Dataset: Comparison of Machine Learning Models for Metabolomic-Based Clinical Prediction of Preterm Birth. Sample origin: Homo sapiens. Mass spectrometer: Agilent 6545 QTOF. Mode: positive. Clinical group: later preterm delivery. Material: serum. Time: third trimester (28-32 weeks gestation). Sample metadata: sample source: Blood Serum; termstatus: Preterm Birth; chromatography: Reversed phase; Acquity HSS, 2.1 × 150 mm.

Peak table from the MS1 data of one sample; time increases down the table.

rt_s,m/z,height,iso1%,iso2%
247,612.335,1.0e3,35,-
247,199.028,8.1e2,-,-
247,778.445,7.1e2,-,-
247,446.226,6.9e2,-,-
247,178.081,6.7e2,-,-
247,797.439,4.6e2,-,-
247,442.244,4.5e2,-,-
247,289.152,9.5e2,-,-
247,632.364,8.3e2,-,-
247,127.055,6.3e2,-,-
247,402.198,5.0e2,-,-
248,264.125,2.5e3,-,-
248,398.204,8.5e2,-,-
248,90.008,8.1e2,-,-
248,472.241,7.0e2,-,-
248,499.251,6.1e2,-,-
248,601.319,5.3e2,-,-
248,116.107,4.4e2,-,-
248,202.084,2.8e3,-,-
248,186.068,2.1e3,-,-
248,126.091,5.3e2,-,-
248,129.090,4.8e2,-,-
249,188.066,6.6e2,-,-
249,307.162,5.9e2,-,-
249,371.227,4.7e2,-,-
249,453.229,4.3e2,-,-
249,163.073,1.5e3,-,-
249,141.091,5.6e2,-,-
249,205.090,4.4e2,-,-
249,241.104,2.4e3,-,-
249,201.110,8.9e2,-,-
250,271.115,9.7e2,-,-
250,202.596,8.6e2,-,-
250,189.050,5.2e2,-,-
250,221.128,8.7e2,-,-
250,152.036,7.0e2,-,-
250,322.211,5.4e2,-,-
250,263.138,4.7e2,-,-
250,753.450,2.4e3,38,-
250,213.073,1.8e3,-,-
250,245.186,8.5e2,-,-
250,309.081,7.4e2,-,-
251,195.063,5.5e2,-,-
251,305.148,5.2e2,-,-
251,670.377,2.1e3,34,-
251,202.047,1.7e3,-,-
251,224.029,1.3e3,-,-
251,765.418,1.3e3,46,-
251,90.507,1.1e3,-,-
251,200.164,1.1e3,-,-
251,509.272,9.1e2,36,-
251,172.549,7.7e2,-,-
251,253.154,6.4e2,-,-
251,130.023,5.7e2,-,-
251,69.515,5.1e2,-,-
251,210.110,5.0e2,-,-
251,180.065,3.4e3,-,-
251,811.456,3.3e3,42,-
251,95.049,9.0e2,-,-
252,333.149,1.2e3,-,-
252,275.138,6.8e2,-,-
252,714.402,6.0e2,-,-
252,123.043,5.2e2,-,-
252,160.133,1.3e3,-,-
252,345.179,1.2e3,-,-
252,197.115,7.4e2,-,-
252,114.128,5.4e2,-,-
252,291.167,1.5e3,-,-
253,213.012,5.0e2,-,-
253,136.562,8.9e2,-,-
253,117.091,4.4e2,-,-
253,193.143,3.0e3,-,-
253,148.562,8.3e2,-,-
253,407.188,7.1e2,-,-
253,116.550,6.7e2,-,-
253,294.085,5.9e2,-,-
254,123.080,1.3e3,-,-
254,610.320,8.5e2,38,-
254,301.095,4.8e2,-,-
254,204.099,4.6e2,-,-
254,222.149,3.3e3,-,-
254,287.146,9.6e2,-,-
254,362.241,6.9e2,-,-
254,345.082,5.3e2,-,-
254,513.302,9.2e2,-,-
254,654.372,5.7e2,-,-
254,380.253,5.0e2,-,-
254,659.361,4.6e2,-,-
254,163.083,4.4e2,-,-
255,635.351,1.7e3,39,-
255,364.222,1.2e3,47,-
255,555.313,7.5e2,-,-
255,538.298,5.0e2,-,-
255,217.098,4.5e2,-,-
255,252.121,4.4e2,-,-
255,229.104,1.8e3,-,-
255,123.091,5.2e2,-,-
255,129.090,5.3e2,-,-
256,207.063,9.7e2,-,-
256,361.152,9.2e2,-,-
